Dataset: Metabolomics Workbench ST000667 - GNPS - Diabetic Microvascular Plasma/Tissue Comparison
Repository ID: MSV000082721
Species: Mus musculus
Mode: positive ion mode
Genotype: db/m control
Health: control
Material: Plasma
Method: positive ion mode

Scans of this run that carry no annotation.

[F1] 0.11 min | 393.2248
149.0224: 1000
216.9487: 405
271.9455: 266
286.9705: 284
290.9525: 408
332.9323: 218
332.9648: 273
333.0048: 349
376.2598: 823
393.2230: 237

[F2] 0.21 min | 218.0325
56.9646: 45
98.9699: 1000
116.9794: 59
139.9939: 183
158.0030: 198
158.9860: 166
159.0222: 70
176.9947: 59
200.0116: 47
201.1013: 43

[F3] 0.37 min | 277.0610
96.9218: 49
112.8959: 1000
136.9404: 65
277.0618: 226

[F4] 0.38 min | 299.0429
98.9205: 26
112.8963: 70
116.8902: 44
130.9402: 24
135.0026: 142
166.9506: 85
187.0017: 31
222.9832: 26
255.1307: 33
299.0434: 1000

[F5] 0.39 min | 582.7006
112.8953: 1000
114.8930: 573
268.8318: 561
270.8304: 871
292.8745: 718
402.7245: 408
484.7170: 468
484.7383: 503
500.6989: 715
582.7057: 800

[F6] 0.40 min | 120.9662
61.0390: 879
61.0667: 371
77.0366: 32
79.0505: 74
79.9885: 468
120.9628: 1000

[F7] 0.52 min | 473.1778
137.0397: 28
180.0511: 45
213.0512: 30
247.0464: 35
269.0792: 133
283.1016: 43
343.1225: 81
399.1337: 113
413.0913: 60
473.1798: 1000

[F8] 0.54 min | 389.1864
105.0691: 417
106.0732: 177
107.0780: 106
116.9692: 70
123.0815: 63
195.0362: 165
329.0565: 91
333.2028: 53
371.0448: 82
389.1877: 1000

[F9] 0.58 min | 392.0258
85.0387: 46
97.0626: 196
98.9762: 50
271.9432: 164
289.9547: 339
376.2611: 1000

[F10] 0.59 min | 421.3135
209.1299: 21
275.1740: 21
284.1232: 28
292.2000: 43
293.1828: 23
302.1867: 67
376.2580: 1000
393.2486: 22
404.2854: 30
421.3148: 385

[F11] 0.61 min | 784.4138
387.1785: 12
397.1721: 11
398.2408: 1000
414.2176: 110
415.2158: 15
425.1346: 21
426.1336: 22
453.1698: 49
454.1702: 68
784.4126: 130

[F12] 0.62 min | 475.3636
59.0627: 268
60.0642: 51
100.1124: 91
293.1947: 52
302.1858: 39
363.1709: 33
376.2604: 849
415.2126: 90
458.2785: 23
475.3633: 1000

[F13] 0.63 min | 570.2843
116.9681: 121
134.9781: 38
152.9900: 15
195.0361: 984
376.2669: 18
570.2852: 1000

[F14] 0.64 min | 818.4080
119.0857: 120
135.0798: 29
281.1381: 66
387.1783: 204
397.1891: 25
404.2048: 123
414.2145: 51
415.2102: 1000
432.2358: 483
818.4118: 206

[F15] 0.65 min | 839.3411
425.1353: 258
425.1965: 14
453.1665: 1000
839.3349: 104

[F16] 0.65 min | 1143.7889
376.2597: 571
393.2863: 1000
751.5104: 269
768.5364: 811
1143.7883: 176

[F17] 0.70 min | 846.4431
119.0858: 102
135.0806: 29
281.1397: 55
397.2040: 16
415.2110: 1000
432.2368: 521
846.4383: 213

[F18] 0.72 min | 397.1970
119.0853: 711
216.9547: 565
256.9665: 1000
315.1897: 480
336.9827: 606
337.1152: 744
377.2586: 699
379.2643: 468
380.1630: 351
380.2737: 615

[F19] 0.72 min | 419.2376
59.0627: 240
119.0817: 50
298.9520: 41
316.8976: 33
337.0969: 82
384.2257: 37
389.1880: 148
404.2051: 42
404.2333: 80
419.2405: 1000

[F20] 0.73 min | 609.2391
116.9695: 72
134.9753: 25
195.0370: 1000
385.1281: 23
415.2095: 30
415.2365: 145
441.1602: 24
453.1782: 25
549.1683: 20
609.2380: 287

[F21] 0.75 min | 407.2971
275.1906: 29
291.1714: 23
292.2052: 44
316.2007: 36
325.1637: 27
347.0199: 52
347.1590: 90
376.2629: 22
390.2351: 84
390.2754: 1000

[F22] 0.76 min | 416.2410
118.0727: 64
119.0861: 1000
120.0891: 561
135.0820: 107
136.0836: 56
282.1439: 43
295.1161: 52
374.2448: 45
398.2266: 84
399.2405: 46

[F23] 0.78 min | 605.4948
59.0624: 69
195.0398: 82
214.1281: 29
230.2499: 1000
263.1635: 32
335.1943: 22
343.1515: 29
545.1271: 37
545.1674: 27
605.5012: 891

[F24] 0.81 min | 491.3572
100.1119: 75
195.0368: 168
308.1963: 373
374.2448: 278
392.2532: 908
431.2064: 113
434.2625: 93
434.2854: 55
478.3216: 183
491.3569: 1000

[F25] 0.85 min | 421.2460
57.0737: 302
256.9662: 514
291.1961: 905
300.9945: 606
319.1848: 572
320.1895: 417
337.1866: 615
375.2486: 838
376.2587: 1000
404.2528: 761

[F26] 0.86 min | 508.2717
57.0370: 236
99.0442: 173
368.0027: 333
406.2345: 280
411.9607: 282
414.2383: 282
448.1896: 147
450.3045: 147
491.2124: 231
491.3470: 1000

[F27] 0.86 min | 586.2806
116.9682: 111
134.9823: 15
195.0358: 896
221.1157: 10
308.1955: 15
374.2462: 23
392.2527: 60
465.9725: 14
569.3616: 11
586.2819: 1000

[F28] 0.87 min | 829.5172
308.1973: 40
374.2439: 65
392.2545: 1000
393.2571: 11
409.2819: 161
421.2423: 19
430.2083: 10
438.2737: 17
812.4937: 120
829.5166: 111

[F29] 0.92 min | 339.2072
59.0620: 1000
98.9754: 170
158.9970: 316
177.0041: 78
219.0178: 133
219.0554: 102
256.9597: 73
278.9592: 117
279.0361: 67
321.1799: 116

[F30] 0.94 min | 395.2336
59.0629: 293
119.0857: 79
277.1744: 42
294.1877: 54
332.2041: 74
377.2626: 122
378.1755: 37
378.2000: 73
378.2678: 647
395.2358: 1000

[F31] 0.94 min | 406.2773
297.0760: 150
302.0315: 171
305.1522: 236
322.1862: 118
346.0200: 1000
355.2426: 236
371.2322: 189
388.2545: 172
389.1906: 387
389.2559: 226

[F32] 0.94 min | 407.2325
57.0726: 22
59.0630: 421
101.0583: 18
123.0457: 40
224.0620: 20
286.9821: 62
304.9770: 32
335.1770: 33
347.0210: 30
407.2328: 1000

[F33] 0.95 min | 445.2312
59.0629: 305
123.0849: 26
123.1209: 26
157.0828: 10
195.0413: 22
384.9988: 15
428.2702: 16
445.2368: 1000

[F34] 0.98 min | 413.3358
59.0620: 336
119.0823: 122
232.9821: 924
250.9878: 375
268.9994: 162
293.0033: 1000
311.0037: 131
311.0268: 296
396.3196: 333
413.3315: 368

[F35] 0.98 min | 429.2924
59.0622: 494
195.0345: 185
254.1421: 169
291.1454: 181
309.1739: 1000
327.1781: 215
369.2035: 102
371.0484: 677
371.3284: 153
412.2864: 107

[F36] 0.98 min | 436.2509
59.0667: 158
99.0476: 613
113.0564: 73
157.0811: 86
324.1888: 616
375.9963: 398
394.0003: 407
419.3010: 420
419.3183: 420
436.2570: 1000

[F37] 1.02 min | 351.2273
59.0625: 881
123.0451: 51
209.0925: 66
232.9801: 52
238.1275: 53
277.0888: 293
292.9941: 59
333.2674: 84
334.1831: 230
351.2241: 1000

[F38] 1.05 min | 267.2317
80.9749: 86
98.9846: 1000
121.1009: 35
123.1177: 42
155.0468: 214
191.1700: 69
211.1102: 222
231.2036: 54
249.2255: 39
250.1848: 34

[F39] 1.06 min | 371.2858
59.0627: 1000
116.9679: 54
137.1301: 31
151.1499: 31
195.0351: 104
268.2643: 317
289.1544: 60
310.9860: 53
353.3174: 38
354.2648: 44

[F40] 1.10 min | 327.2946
59.0622: 473
60.0673: 108
98.9841: 760
155.0466: 100
211.1073: 242
215.0221: 145
267.1705: 1000
309.2444: 166
310.2440: 116
327.2913: 141

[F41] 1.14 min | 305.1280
111.0890: 30
114.0609: 10
114.0707: 20
123.1123: 42
124.9891: 21
184.9967: 38
185.0418: 51
185.0648: 26
223.0291: 56
305.1272: 1000

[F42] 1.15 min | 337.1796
59.0623: 1000
135.0791: 94
143.0856: 139
185.0933: 84
216.9480: 174
249.1630: 64
256.9654: 83
277.1519: 67
279.0938: 138
337.1774: 139

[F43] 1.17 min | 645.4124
59.0635: 42
195.0442: 37
308.1986: 61
374.2368: 69
379.2505: 78
392.2559: 248
531.2662: 41
628.3918: 78
628.4133: 95
645.4101: 1000

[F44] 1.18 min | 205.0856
102.0104: 113
103.0034: 38
121.0344: 123
145.0519: 270
149.0219: 1000
163.9647: 48
163.9756: 48

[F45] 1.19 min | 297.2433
57.0728: 47
116.9686: 48
149.0226: 985
150.0262: 1000
205.0865: 76
206.0896: 262
261.2273: 58
279.2293: 81
280.1642: 324
297.2424: 168

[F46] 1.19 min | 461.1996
116.9669: 183
134.9753: 44
152.9872: 31
195.0363: 1000
195.9409: 11
461.2041: 113

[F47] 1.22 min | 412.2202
257.0947: 19
271.0884: 14
298.0834: 19
313.1474: 49
355.1501: 268
356.1584: 210
371.1594: 17
377.3018: 54
395.3008: 49
412.2198: 1000

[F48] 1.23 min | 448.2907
57.0718: 26
59.0624: 213
182.1926: 17
195.0370: 33
196.0371: 13
222.1262: 35
254.0969: 20
306.1806: 180
390.2368: 1000
448.2936: 547

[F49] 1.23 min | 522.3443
86.0959: 10
104.1083: 18
124.9985: 14
184.0727: 408
185.0767: 160
186.0769: 94
503.3281: 8
504.3305: 59
520.6827: 7
522.3451: 1000

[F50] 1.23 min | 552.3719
104.1072: 39
184.0726: 148
311.2575: 21
476.3119: 59
494.3237: 1000
552.3756: 127

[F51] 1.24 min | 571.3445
104.1065: 20
105.1090: 14
184.0732: 145
185.0745: 52
186.0771: 61
551.3420: 12
552.3220: 16
553.3275: 36
553.3496: 40
571.3481: 1000

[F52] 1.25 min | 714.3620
104.1077: 14
184.0724: 129
502.3334: 43
520.3396: 1000
714.3688: 149

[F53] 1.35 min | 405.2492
57.0723: 82
207.1356: 43
259.1400: 21
291.1927: 271
303.1811: 815
318.1844: 18
321.1931: 29
331.1797: 20
375.2530: 791
405.2519: 1000

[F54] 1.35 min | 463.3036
59.0627: 275
195.0346: 44
291.1840: 23
303.1808: 35
342.0182: 37
375.2536: 78
405.2533: 118
430.0826: 7
463.3004: 1000

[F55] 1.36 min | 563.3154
104.1080: 77
337.2683: 42
367.1881: 44
479.1822: 38
503.1836: 70
526.3185: 46
533.7758: 40
550.3262: 64
558.2928: 51
563.3121: 1000

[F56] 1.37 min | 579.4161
104.1071: 25
184.0729: 105
185.0760: 24
502.3303: 11
503.3341: 69
520.3386: 156
521.3436: 1000

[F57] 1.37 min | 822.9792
104.1069: 37
502.3396: 113
520.3381: 205
542.3204: 79
558.2950: 85
559.2939: 51
560.2828: 11
563.3068: 57
820.3156: 14
822.9810: 1000

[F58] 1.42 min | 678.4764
133.0863: 28
247.2072: 23
291.2311: 34
455.1783: 22
527.3149: 91
558.2861: 47
618.1743: 156
618.3044: 376
661.4479: 173
678.4776: 1000

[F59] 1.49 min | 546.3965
86.0970: 36
104.1077: 147
125.0005: 53
184.0734: 1000
258.1079: 22
363.2909: 20
469.2697: 15
528.3441: 319
529.3724: 66
544.6055: 25

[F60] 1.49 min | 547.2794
59.0638: 72
104.1076: 130
105.1114: 37
124.9999: 66
184.0730: 1000
185.0756: 168
528.3416: 46
529.3489: 300
545.5938: 41
547.2808: 216

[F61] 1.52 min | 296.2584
149.0231: 530
166.0089: 111
184.0208: 85
195.0362: 124
205.0855: 84
238.0835: 135
240.0810: 64
279.1603: 91
279.2332: 95
296.2606: 1000

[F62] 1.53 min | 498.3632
86.0979: 50
104.1077: 158
105.1103: 64
124.9997: 59
184.0731: 1000
185.0764: 467
186.0774: 387
315.2808: 44
480.3337: 346
496.7501: 29

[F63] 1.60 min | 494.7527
135.1199: 71
184.0669: 444
184.0741: 124
283.2677: 411
421.2392: 501
477.2888: 1000
478.3284: 267

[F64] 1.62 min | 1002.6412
459.2449: 67
496.3407: 278
497.3405: 26
510.3654: 25
518.3234: 198
616.1790: 56
674.3027: 58
674.3261: 35
754.9857: 37
991.6685: 1000

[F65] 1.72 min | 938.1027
459.2585: 147
496.3413: 337
518.3216: 203
518.3391: 219
522.3545: 165
544.3430: 224
609.3116: 204
773.9228: 143
773.9458: 115
938.1024: 1000

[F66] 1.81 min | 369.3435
59.0625: 1000
123.1089: 71
133.1157: 37
137.1324: 28
287.1981: 27
316.3022: 28
333.3105: 44
334.3087: 58
352.3196: 178
369.3471: 684

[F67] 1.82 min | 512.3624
125.0024: 39
133.0847: 21
184.0742: 435
185.0763: 192
186.0781: 146
327.1990: 33
494.3349: 16
494.3553: 32
495.3855: 72
512.3575: 1000

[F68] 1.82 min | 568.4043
104.1076: 13
124.9990: 10
184.0732: 383
374.3093: 12
492.3456: 51
509.2578: 36
510.3551: 1000
568.4111: 88

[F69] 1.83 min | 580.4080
104.1083: 32
184.0739: 131
504.3441: 74
522.3555: 1000
580.4045: 109

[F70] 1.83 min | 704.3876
184.0733: 255
262.0784: 26
492.3470: 96
510.3556: 1000
539.1979: 37
544.3383: 37
552.3159: 59
552.3475: 22
642.2960: 158
704.3846: 318

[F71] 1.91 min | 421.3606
59.0631: 100
281.1593: 97
303.2158: 86
319.1928: 320
320.1973: 1000
337.2049: 73
338.2062: 194
361.1816: 43
380.2192: 112
404.3144: 50

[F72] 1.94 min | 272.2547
55.0597: 40
58.0705: 32
86.0620: 34
97.1004: 44
100.0772: 33
199.1718: 39
219.2108: 55
237.2213: 117
254.2474: 1000
255.2315: 235

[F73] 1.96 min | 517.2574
104.1071: 89
119.0869: 401
161.0177: 193
195.0444: 116
328.2841: 75
414.2747: 169
457.2880: 423
457.3115: 118
458.2954: 1000
517.2600: 347

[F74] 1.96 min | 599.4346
318.1737: 10
319.1939: 1000
337.2052: 253
405.3274: 15
492.3480: 14
529.3297: 48
539.3448: 11
599.4314: 631

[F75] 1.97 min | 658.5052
133.0859: 43
319.1925: 200
378.2346: 72
451.2226: 177
459.2777: 209
554.3186: 91
641.2827: 53
641.3930: 42
641.4790: 117
658.5083: 1000

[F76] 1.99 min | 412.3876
59.0628: 805
123.1167: 52
217.0174: 376
218.0220: 372
377.3107: 52
395.2380: 147
395.2877: 53
395.3166: 80
395.3528: 80
412.3894: 1000

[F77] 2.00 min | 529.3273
104.1073: 92
162.9452: 22
327.2870: 32
389.1690: 37
485.1759: 42
492.2773: 50
492.3387: 101
492.3582: 43
499.7893: 62
529.3288: 1000

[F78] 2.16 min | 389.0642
116.9680: 293
134.9789: 44
152.9890: 18
195.0359: 1000
329.0020: 10
371.0560: 202
389.0692: 81

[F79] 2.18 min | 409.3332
59.0629: 200
195.0374: 245
207.1185: 118
308.1973: 215
329.2283: 169
349.2594: 109
391.3298: 225
392.2556: 1000
392.3370: 162
409.3312: 708

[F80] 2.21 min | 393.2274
57.0720: 33
59.0631: 55
116.9692: 16
149.0229: 429
181.1174: 58
217.0172: 190
311.1730: 127
319.1982: 231
376.1940: 111
376.2569: 1000

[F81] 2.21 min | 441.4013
59.0627: 736
280.2177: 266
339.2232: 244
361.2469: 101
379.2227: 103
381.1840: 121
381.2744: 138
399.2697: 106
406.3321: 321
441.4042: 1000

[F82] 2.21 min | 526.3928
86.0975: 30
125.0003: 51
184.0733: 1000
185.0768: 439
186.0772: 315
255.2304: 19
327.2015: 62
508.3634: 107
509.4010: 18
524.7037: 22

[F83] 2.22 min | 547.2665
146.9825: 252
341.3044: 149
342.3075: 367
364.2917: 38
427.0134: 93
445.0201: 52
487.2838: 313
487.3192: 42
488.2826: 1000
547.2733: 170

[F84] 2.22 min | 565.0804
116.9707: 30
195.0356: 392
329.0066: 254
371.0515: 1000
371.0818: 243
565.0739: 700

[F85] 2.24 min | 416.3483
295.1938: 378
296.1980: 1000
313.2038: 172
314.2078: 431
331.2178: 39
356.2183: 171
356.2481: 43
374.2320: 98
399.2574: 67
416.3433: 133

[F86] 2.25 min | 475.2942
294.2554: 15
295.1942: 1000
313.2054: 453
331.2143: 39
355.2146: 488
373.2240: 137
373.2632: 15
415.2378: 63
415.2752: 23
475.3001: 18

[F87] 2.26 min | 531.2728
119.0853: 143
133.0688: 78
274.2732: 94
341.3015: 291
342.3127: 427
347.3104: 119
348.3202: 143
471.3097: 295
472.3116: 1000
531.2757: 324

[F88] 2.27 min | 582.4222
184.0733: 435
506.3587: 42
524.3708: 1000
582.4219: 103

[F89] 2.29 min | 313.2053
56.9648: 29
59.0629: 20
91.0532: 139
149.0221: 170
195.0754: 13
205.0840: 55
217.0160: 31
295.1933: 1000
295.2264: 14
313.2060: 427

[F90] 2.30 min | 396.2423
149.0229: 120
295.1942: 1000
313.2043: 474
314.1748: 34
331.2111: 25
336.2159: 37
355.2170: 125
355.2438: 49
373.2226: 43
379.2122: 52

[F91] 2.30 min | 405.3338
59.0667: 13
95.0817: 10
285.2348: 38
303.2379: 17
304.1935: 23
313.2526: 49
345.2095: 270
387.2796: 13
387.3546: 26
405.3320: 1000

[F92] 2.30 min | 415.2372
98.9750: 25
217.0162: 57
295.1944: 1000
296.2097: 12
313.2054: 388
331.2187: 30
355.2145: 212
373.2237: 37
415.2427: 25

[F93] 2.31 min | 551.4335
184.0743: 185
185.0765: 38
195.0350: 38
295.1942: 1000
313.2059: 469
487.2795: 146
506.3494: 56
506.3838: 52
533.3798: 39
551.4330: 653

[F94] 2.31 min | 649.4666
319.1923: 443
337.2090: 64
337.2288: 18
363.2148: 57
393.0204: 20
393.0363: 117
393.2303: 289
569.4943: 36
589.3989: 180
649.4615: 1000

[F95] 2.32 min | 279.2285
98.9758: 1000
116.9855: 55
149.0231: 538
158.9959: 642
159.0332: 330
177.0074: 146
177.0439: 104
201.0458: 442
219.0175: 82
219.0539: 216

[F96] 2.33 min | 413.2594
59.0628: 215
217.0190: 190
219.0193: 191
232.9833: 785
250.9934: 322
293.0030: 1000
295.1966: 730
311.0129: 348
313.2021: 333
353.2542: 180

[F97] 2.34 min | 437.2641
59.0623: 92
256.9632: 66
274.9757: 56
295.1911: 264
313.2034: 68
355.2122: 83
377.1991: 1000
395.2099: 314
395.2358: 39
437.2637: 247

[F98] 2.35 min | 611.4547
295.1922: 852
313.2059: 344
331.2127: 52
355.2142: 78
417.3339: 83
491.2343: 57
524.3671: 346
551.3580: 55
551.4358: 1000
569.4519: 169

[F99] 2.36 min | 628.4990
104.1065: 61
341.3059: 21
415.2487: 84
465.2330: 318
487.2790: 455
530.3782: 21
546.3505: 1000
568.3365: 110
611.4844: 25
628.4897: 520

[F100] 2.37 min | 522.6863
86.0982: 113
104.1059: 199
125.0028: 299
184.0727: 1000
195.0343: 119
347.1920: 91
500.7988: 54
501.2869: 218
504.3376: 219
506.3554: 219

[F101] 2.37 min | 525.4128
86.0982: 60
104.1084: 300
105.1113: 90
125.0003: 93
184.0736: 1000
185.0765: 408
342.3088: 104
448.2909: 47
507.3633: 762
523.6880: 81

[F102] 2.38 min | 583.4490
104.1076: 24
184.0732: 113
185.0755: 25
507.3621: 75
524.3699: 155
525.3737: 1000

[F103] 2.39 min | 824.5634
104.1049: 56
465.2342: 185
487.2759: 232
525.3793: 41
546.3549: 946
568.3395: 82
617.2227: 47
720.3345: 94
805.5125: 46
824.5675: 1000

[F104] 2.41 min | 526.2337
86.0980: 57
104.1080: 252
105.1111: 71
125.0005: 92
184.0743: 1000
185.0765: 368
186.0784: 181
341.3073: 46
507.3648: 191
508.3678: 323

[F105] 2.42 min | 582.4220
104.1086: 42
184.0741: 145
341.3058: 10
506.3604: 94
522.6955: 12
524.3705: 1000
582.4247: 101

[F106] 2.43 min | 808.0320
104.1080: 26
487.2825: 306
525.3735: 19
546.3538: 1000
547.3484: 11
808.0335: 255

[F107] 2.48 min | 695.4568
104.1074: 97
546.3599: 68
554.3347: 1000
562.3168: 55
580.5416: 107
605.1952: 46
617.1782: 45
635.4638: 48
664.2574: 54
695.4603: 333

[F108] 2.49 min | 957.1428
104.1054: 129
487.2766: 228
546.3550: 598
546.3845: 73
616.1802: 449
617.1865: 180
816.0016: 266
816.0230: 111
927.0087: 126
957.1507: 1000

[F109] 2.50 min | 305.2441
59.0656: 59
69.0739: 24
111.0892: 112
114.0619: 26
116.9907: 31
245.1127: 30
287.2393: 33
288.1022: 16
303.2146: 50
305.2446: 1000

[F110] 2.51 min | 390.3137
116.9692: 116
195.0359: 292
196.0400: 278
301.2909: 213
319.2999: 438
336.3270: 1000
354.3370: 168
372.0602: 98
372.3016: 148
390.3132: 861

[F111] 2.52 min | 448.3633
59.0630: 525
116.9653: 62
195.0382: 140
196.0397: 150
254.0919: 83
372.0531: 77
388.2325: 114
406.2548: 96
431.3197: 45
448.3651: 1000

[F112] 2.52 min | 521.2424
136.9310: 59
195.0365: 93
217.0170: 172
238.9991: 642
321.2101: 384
327.2287: 251
339.2262: 99
419.1870: 257
461.2343: 1000
479.2413: 171

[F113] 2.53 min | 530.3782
104.1082: 33
334.1731: 19
341.3034: 33
347.3151: 19
427.2794: 58
470.1357: 19
471.3033: 408
495.2549: 18
513.3639: 26
530.3795: 1000

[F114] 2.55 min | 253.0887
59.0631: 374
88.9374: 31
114.9529: 22
116.9680: 714
134.9792: 63
152.9885: 25
195.0361: 1000
253.0907: 119

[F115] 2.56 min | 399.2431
59.0628: 83
199.0731: 179
256.9635: 128
279.0214: 60
299.1596: 324
321.2044: 151
338.9700: 185
341.1741: 132
364.3218: 111
399.2485: 1000

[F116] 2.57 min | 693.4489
217.0172: 313
411.0471: 379
499.2932: 26
505.3442: 23
515.2435: 19
563.2666: 34
631.2885: 21
633.1552: 46
676.3956: 138
693.4515: 1000

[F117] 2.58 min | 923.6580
537.2303: 46
641.3171: 45
641.4177: 27
803.4265: 56
819.4745: 44
837.4576: 26
861.3962: 78
863.4264: 81
872.3725: 39
923.6627: 1000

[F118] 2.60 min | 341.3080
59.0623: 1000
152.0589: 77
165.0639: 147
220.9436: 62
227.0925: 63
239.0583: 64
305.2787: 109
323.2538: 150
323.3008: 75
341.3120: 399
